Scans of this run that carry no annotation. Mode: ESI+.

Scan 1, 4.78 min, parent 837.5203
strong (>30%): 504.312 505.317 522.323
medium (5-30%): 379.299 506.314 523.326 524.327 540.333 541.337 558.344
weak (<5%): 238.075 507.316 542.333 559.345

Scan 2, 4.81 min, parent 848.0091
strong (>30%): 504.313 522.323 580.327 581.331
medium (5-30%): 379.299 505.317 506.319 523.328 526.297 540.334 541.336 544.308 558.347 562.318 563.320 582.331
weak (<5%): 238.073 524.326 542.339 545.308 559.354 583.327

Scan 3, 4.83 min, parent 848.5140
strong (>30%): 504.314 505.316 522.322 580.326 581.331
medium (5-30%): 379.300 506.318 523.327 524.321 526.298 540.334 541.341 544.308 558.341 562.319 563.323 582.329
weak (<5%): 238.072 545.300 559.346 564.319 583.326

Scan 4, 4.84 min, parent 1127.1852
strong (>30%): 504.314 522.324 540.335 558.345 580.327 581.332
medium (5-30%): 505.314 506.312 523.329 524.330 541.337 542.338 559.352 562.317 582.327 1115.690 1116.681
weak (<5%): 560.346 563.324 575.374 583.336 1117.703

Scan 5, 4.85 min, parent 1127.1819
strong (>30%): 504.313 522.325 540.334 558.345 580.327 581.332
medium (5-30%): 505.317 506.321 523.329 524.326 541.339 542.342 559.346 562.318 582.334 1115.697 1116.687
weak (<5%): 522.222 560.345 575.366 583.328 1117.691

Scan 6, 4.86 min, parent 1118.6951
strong (>30%): 504.313 505.316 522.323 523.326
medium (5-30%): 506.316 524.326 540.334 541.338 558.344 559.348
weak (<5%): 238.076 379.298 507.317 525.327 542.336 1115.688 1116.690

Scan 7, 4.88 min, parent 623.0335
strong (>30%): 477.989 540.007 558.016 623.031
medium (5-30%): 287.948 289.945 331.956 351.962 353.958 373.964 393.970 395.969 413.978 415.971 455.988 457.980 475.994 541.008
weak (<5%): 290.928 291.939 352.934 478.985

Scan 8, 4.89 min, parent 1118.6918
strong (>30%): 504.313 505.317 522.323 523.327
medium (5-30%): 379.300 506.315 524.324 540.334 541.336 558.344 559.350
weak (<5%): 238.075 507.315 525.323 542.333 1115.687

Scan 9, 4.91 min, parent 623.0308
strong (>30%): 477.992 540.006 558.019 623.033
medium (5-30%): 287.952 289.945 331.952 351.960 353.954 393.970 395.967 413.976 415.972 455.987 457.983 475.994 541.012
weak (<5%): 269.935 291.942 373.961 478.988 559.020

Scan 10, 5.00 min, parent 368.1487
strong (>30%): 296.056 368.148
medium (5-30%): 297.059
weak (<5%): 295.978 298.053

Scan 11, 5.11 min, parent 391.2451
strong (>30%): 373.237 389.228 391.240
medium (5-30%): 105.073 119.090 123.064 135.078 143.073 145.093 146.106 159.112 161.134 189.164 193.088 195.122 201.164 215.145 226.165 319.172 331.217 357.187 359.206

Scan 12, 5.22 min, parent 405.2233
strong (>30%): 115.076 147.079 163.077 175.071 190.097 233.115 291.156 403.236 405.223
medium (5-30%): 123.038 133.063 133.103 149.098 155.065 189.088 191.105 207.138 231.133 291.112 373.196 387.248 388.186

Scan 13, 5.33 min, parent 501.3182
strong (>30%): 501.318
medium (5-30%): 499.298
weak (<5%): 109.070 115.077 123.080 133.103 145.100 157.103 159.119 173.134 183.110 185.133 191.108 199.151 213.129 233.152 250.163 267.162 314.101 321.174 483.316 485.336

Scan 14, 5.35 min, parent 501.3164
strong (>30%): 501.318
medium (5-30%): 105.071 107.088 109.063 115.075 133.100 147.115 157.106 159.122 163.116 185.143 236.134 254.098 291.156 349.156 463.285 483.275 483.319 485.290 499.274 499.302
weak (<5%): 254.197

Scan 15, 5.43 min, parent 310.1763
strong (>30%): 308.235 310.178
medium (5-30%): 161.138 236.154 250.155 264.175 276.234 308.177
weak (<5%): 149.127 160.098 173.128 182.102 210.129 222.135 225.152 237.116 251.164 268.014 268.135 280.102 283.171 286.997

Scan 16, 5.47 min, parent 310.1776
strong (>30%): 308.236
medium (5-30%): 107.086 135.115 145.082 171.110 176.139 182.098 184.112 198.129 202.162 236.153 250.142 250.164 264.166 265.176 278.184 308.173 310.180
weak (<5%): 109.071 133.098 213.162 251.167

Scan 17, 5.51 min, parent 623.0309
strong (>30%): 477.988 540.005 558.015 623.032
medium (5-30%): 251.126 289.944 329.956 331.957 333.950 351.960 353.960 373.963 393.968 395.961 413.979 415.978 455.991 475.988 541.010 580.299 598.313 621.342

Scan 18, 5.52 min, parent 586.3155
strong (>30%): 586.315
medium (5-30%): 584.292
weak (<5%): 99.049 105.073 161.134 175.108 181.085 183.097 211.150 215.181 223.134 231.139 233.107 250.159 282.132 293.193 551.265 568.293 569.296 569.335 583.316 584.361

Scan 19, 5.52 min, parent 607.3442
strong (>30%): 250.158 330.097
medium (5-30%): 191.105 250.094 251.157 265.145 277.144 335.179 336.191 393.223 605.325 607.337
weak (<5%): 123.037 167.062 291.138 293.172 314.099 331.094 377.195 604.366 605.280 605.371

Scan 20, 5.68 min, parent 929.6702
strong (>30%): 255.209 271.206 395.292 409.309 410.311 427.319 445.328
medium (5-30%): 113.062 145.086 155.108 253.193 256.214 272.206 273.220 283.240 377.287 396.296 413.304 428.322 446.332 463.339 481.350

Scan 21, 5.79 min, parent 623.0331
strong (>30%): 477.991 540.006 558.012 623.034
medium (5-30%): 233.119 251.125 287.951 289.945 331.953 351.956 353.960 393.970 413.977 415.974 455.989 457.987 475.992 478.985 541.009
weak (<5%): 250.159 333.956 354.947

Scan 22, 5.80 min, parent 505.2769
strong (>30%): 503.331
medium (5-30%): 105.075 115.074 121.103 123.044 133.061 147.082 147.118 157.100 163.078 175.073 184.074 189.091 190.099 191.102 233.112 235.131 291.164 485.321 486.292 505.277
weak (<5%): 133.101

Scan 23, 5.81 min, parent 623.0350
strong (>30%): 477.985 540.006 623.030
medium (5-30%): 251.121 287.947 291.940 331.952 351.960 393.970 395.963 413.981 415.974 455.986 475.999 478.985 541.015 558.013 559.019 621.356
weak (<5%): 284.143 289.950 309.951

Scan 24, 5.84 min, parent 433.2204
strong (>30%): 431.303
medium (5-30%): 105.075 107.085 145.098 147.103 198.132 199.146 200.145 201.166 242.154 253.186 254.192 255.225 357.227 358.237 371.227 371.260 372.250 395.296 397.316 405.155 433.221

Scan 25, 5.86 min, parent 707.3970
strong (>30%): 123.043 184.074 191.109 277.140 335.187 705.426
medium (5-30%): 149.061 163.078 167.066 225.103 249.147 250.163 251.125 265.134 278.143 282.130 291.159 292.164 325.164 377.195 435.227 705.354

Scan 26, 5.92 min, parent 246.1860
strong (>30%): 106.066 136.077 204.172
medium (5-30%): 105.069 109.104 118.068 119.078 132.087 133.097 134.095 148.110 157.095 159.116 173.128 184.116 189.172 191.104 205.178 214.105 214.127 218.163 228.072

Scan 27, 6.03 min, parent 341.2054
strong (>30%): 341.205
medium (5-30%): 107.087 153.068 155.085 157.105 158.085 184.113 200.108 200.141 226.125 233.032 244.129 250.157 270.152 308.301 324.301 327.078 339.182
weak (<5%): 157.089 212.141 215.121 279.166

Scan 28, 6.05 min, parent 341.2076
strong (>30%): 341.207
medium (5-30%): 95.092 107.087 143.086 147.112 158.094 184.073 186.091 196.074 198.124 212.093 214.122 228.135 230.115 233.036 244.130 250.166 278.163 308.293 327.063 327.088 339.180

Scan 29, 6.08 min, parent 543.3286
strong (>30%): 357.231 387.250 543.334
medium (5-30%): 142.938 250.160 358.233 369.240 371.249 388.256 429.263 430.249 525.324 541.287 541.352
weak (<5%): 200.143 226.160 359.234 361.229 370.239 372.253 389.258 506.321

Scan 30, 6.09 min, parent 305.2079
strong (>30%): 236.143 251.167
medium (5-30%): 119.086 135.082 182.086 184.109 196.113 198.131 199.137 208.111 209.121 210.128 221.154 222.123 223.138 227.178 237.154 250.119 250.161 264.172 279.194 280.201

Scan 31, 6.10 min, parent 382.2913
strong (>30%): 382.291
medium (5-30%): 380.217
weak (<5%): 97.064 107.089 119.091 145.103 146.103 157.110 159.116 171.106 173.132 184.071 197.131 198.123 199.151 213.143 218.153 219.140 232.124 288.197 354.199 362.206

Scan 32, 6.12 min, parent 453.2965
strong (>30%): 453.295
weak (<5%): 119.086 133.103 137.097 145.103 159.119 161.137 171.109 175.141 184.074 185.133 189.164 201.169 228.103 241.193 255.212 255.259 371.146 397.302 450.317 451.263 451.291

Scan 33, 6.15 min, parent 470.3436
strong (>30%): 470.343
weak (<5%): 107.085 109.062 119.087 133.102 135.119 145.095 147.119 149.130 157.097 161.135 171.110 185.130 187.148 191.132 197.127 217.112 421.318 452.309 453.297 455.306 468.288

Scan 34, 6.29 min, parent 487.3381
strong (>30%): 485.321 487.338
medium (5-30%): 469.325 470.334
weak (<5%): 105.073 107.088 121.106 147.083 147.112 159.120 161.118 161.135 169.103 171.117 173.135 184.074 213.163 215.106 419.177 437.184 471.295 484.307

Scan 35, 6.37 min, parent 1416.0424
strong (>30%): 487.337
medium (5-30%): 465.354 485.322 488.341 951.689 952.693
weak (<5%): 429.334 447.344 466.359 486.326 489.344 953.695

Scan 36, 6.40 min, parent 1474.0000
strong (>30%): 545.295 547.294
medium (5-30%): 487.338 488.340 546.300 548.300 1009.648 1010.651 1011.652
weak (<5%): 543.275 951.685 952.695 1012.653

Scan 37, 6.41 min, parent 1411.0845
strong (>30%): 465.355 487.337
medium (5-30%): 145.087 429.334 447.344 466.360 485.323 488.339 951.688
weak (<5%): 411.323 430.340 448.348 467.365 486.326 929.700 952.692

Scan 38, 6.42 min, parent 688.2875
strong (>30%): 250.159
medium (5-30%): 251.163 264.104 332.131 595.230 596.232
weak (<5%): 200.144 249.149 331.122 333.130 348.128 513.257

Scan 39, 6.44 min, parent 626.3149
strong (>30%): 250.158 314.102 346.074 623.031 626.313
medium (5-30%): 159.117 184.071 227.183 251.165 282.125 315.106 316.114 347.079 455.308 541.016 609.344 623.348 623.422 624.031 624.427
weak (<5%): 330.094 540.976

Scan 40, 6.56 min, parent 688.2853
strong (>30%): 250.159
medium (5-30%): 184.074 251.163 264.103 284.149 316.120 332.129 595.230
weak (<5%): 200.144 249.152 252.169 285.142 317.118 319.185 333.133 348.124 513.260 596.231 685.435 686.429

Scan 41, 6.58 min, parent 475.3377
strong (>30%): 457.323 475.339
medium (5-30%): 135.116 145.107 147.120 159.119 184.075 458.335 473.299 473.327
weak (<5%): 95.084 105.069 107.090 119.082 133.103 157.101 161.133 189.165 199.144 213.161 445.283 457.261

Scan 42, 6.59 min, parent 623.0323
strong (>30%): 477.990 540.007 558.016 623.033
medium (5-30%): 250.162 289.946 291.941 331.949 333.947 351.956 352.940 353.954 393.975 395.972 413.972 415.972 455.986 457.976 475.987 478.988 541.013 621.396

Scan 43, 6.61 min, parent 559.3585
strong (>30%): 387.248 445.293 559.361
medium (5-30%): 107.086 145.105 157.103 159.116 201.168 213.163 251.121 369.242 388.256 427.278 429.259 446.287 469.322 499.325 541.326 541.404 556.392 557.345 557.379

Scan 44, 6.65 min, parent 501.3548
strong (>30%): 501.350
medium (5-30%): 135.121 147.110 184.069 201.160 231.132 469.335 499.295 499.344
weak (<5%): 105.074 119.087 133.103 173.134 175.132 184.107 211.114 216.137 255.202 451.177 451.202 470.346 498.258

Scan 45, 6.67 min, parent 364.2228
strong (>30%): 200.141 364.224
medium (5-30%): 201.150 202.157 296.233 297.235
weak (<5%): 104.049 107.083 148.105 151.078 185.116 200.083 203.063 212.139 213.149 221.155 250.162 268.199 269.203 280.159 296.172 321.197

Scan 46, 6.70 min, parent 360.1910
strong (>30%): 148.111 202.158 358.234 360.188
medium (5-30%): 106.067 131.091 132.079 134.095 139.111 158.098 159.120 162.098 174.094 200.144 203.168 212.146 254.187 256.206 314.251 317.138 330.241 358.349

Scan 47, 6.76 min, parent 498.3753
strong (>30%): 498.374
medium (5-30%): 495.318
weak (<5%): 121.102 131.076 133.101 135.069 135.082 145.102 146.102 149.138 171.110 184.074 185.133 195.127 199.147 200.143 203.109 213.159 353.255 455.304 467.321 496.342

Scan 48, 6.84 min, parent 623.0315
strong (>30%): 477.987 540.005 558.016 623.031
medium (5-30%): 165.091 184.073 269.939 291.939 329.954 331.955 333.957 351.962 393.967 413.978 415.974 455.985 457.987 475.996 539.909 541.006 559.007 621.409

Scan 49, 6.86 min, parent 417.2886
strong (>30%): 200.144 296.201 324.230 417.287
medium (5-30%): 125.095 158.095 184.111 196.114 198.128 224.109 224.146 226.123 240.136 252.138 254.191 280.167 281.175 282.186 295.191 297.204 310.216 325.233

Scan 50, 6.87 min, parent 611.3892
strong (>30%): 455.312 611.391
medium (5-30%): 107.087 123.040 282.151 429.289 437.298 455.232 456.315 457.328 497.314 593.386 608.386 609.375 609.408
weak (<5%): 119.087 147.113 159.102 184.075 453.315 470.326 595.390

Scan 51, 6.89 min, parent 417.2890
strong (>30%): 200.141 296.201 324.231 325.236 417.287
medium (5-30%): 119.085 125.096 184.076 198.129 201.148 224.103 226.116 226.130 249.147 252.139 253.147 254.189 280.168 281.174 282.191 295.192 297.204

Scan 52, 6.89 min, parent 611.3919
strong (>30%): 455.313
medium (5-30%): 149.133 250.151 285.183 411.290 429.298 430.291 437.308 453.286 455.212 456.314 457.323 479.307 497.319 498.336 593.378 593.415 594.390 609.403
weak (<5%): 121.102 438.302 608.407

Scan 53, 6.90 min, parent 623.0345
strong (>30%): 540.006 558.017 623.035
medium (5-30%): 184.076 289.944 331.950 351.960 393.967 413.976 415.976 455.985 457.985 475.928 475.997 477.989 478.988 541.008 605.420 607.429 621.398
weak (<5%): 204.974 373.969

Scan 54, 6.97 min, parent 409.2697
strong (>30%): 409.270
medium (5-30%): 198.119
weak (<5%): 95.053 109.101 131.085 135.113 142.935 153.129 157.096 161.119 161.141 174.088 184.073 197.090 199.139 265.122 270.178 312.270 324.193 325.253 367.208 407.256

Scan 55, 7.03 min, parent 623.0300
strong (>30%): 477.986 540.006 558.019 623.037
medium (5-30%): 125.989 287.946 289.941 331.959 351.961 353.965 393.970 413.972 415.971 455.985 457.986 475.996 539.910 541.015 559.020 607.445 621.337 621.403

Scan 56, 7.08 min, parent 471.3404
strong (>30%): 471.342
medium (5-30%): 95.080 109.103 145.103 147.116 175.147 198.123 214.083 405.261 453.319 469.204 469.321
weak (<5%): 99.043 117.070 137.094 144.098 149.126 159.116 163.145 173.133 199.134 247.171

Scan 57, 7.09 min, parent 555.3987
strong (>30%): 555.399
medium (5-30%): 537.394 538.380 553.381
weak (<5%): 95.084 119.087 133.098 145.107 147.119 157.106 161.131 163.150 171.114 175.152 185.130 191.097 251.124 282.130 283.171 487.335 541.380 552.375

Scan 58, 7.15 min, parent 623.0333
strong (>30%): 477.987 540.006 623.032
medium (5-30%): 287.948 289.942 291.939 331.955 351.962 353.963 393.970 413.979 415.976 455.983 457.972 475.996 537.391 539.937 541.008 558.021 605.417 620.423 621.409

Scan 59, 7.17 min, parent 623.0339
strong (>30%): 477.987 540.008 558.019 623.034
medium (5-30%): 161.137 248.979 289.944 331.955 351.963 373.955 393.972 395.970 413.974 415.974 455.989 457.982 475.995 478.979 541.008 605.401 607.384 621.419

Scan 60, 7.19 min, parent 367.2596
strong (>30%): 367.264
medium (5-30%): 105.071 112.022 142.934 152.154 158.092 158.998 161.133 162.088 162.130 218.156 223.149 253.195 255.113 283.187 336.177 365.266

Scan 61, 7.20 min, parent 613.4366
strong (>30%): 611.425 613.442
medium (5-30%): 235.129 282.133 316.119 581.387 593.417 594.370 594.434 595.431 596.442 610.430
weak (<5%): 141.072 189.127 284.136 291.154 303.167 455.324 579.363 579.403 582.403 610.371

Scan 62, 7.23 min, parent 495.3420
strong (>30%): 495.345
medium (5-30%): 184.073
weak (<5%): 97.063 119.094 121.103 145.098 159.116 171.117 173.132 185.144 199.146 211.142 212.147 226.158 234.130 439.298 477.321 478.330 479.335 492.318 493.292 493.331

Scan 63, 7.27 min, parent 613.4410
strong (>30%): 611.420 613.442
medium (5-30%): 595.426 596.419 610.412
weak (<5%): 133.100 145.098 147.120 161.134 199.093 201.167 235.134 249.145 250.159 251.162 282.123 291.161 316.105 317.210 439.296 593.414 594.425

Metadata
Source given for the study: animalia
Mass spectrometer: maXis
Preparation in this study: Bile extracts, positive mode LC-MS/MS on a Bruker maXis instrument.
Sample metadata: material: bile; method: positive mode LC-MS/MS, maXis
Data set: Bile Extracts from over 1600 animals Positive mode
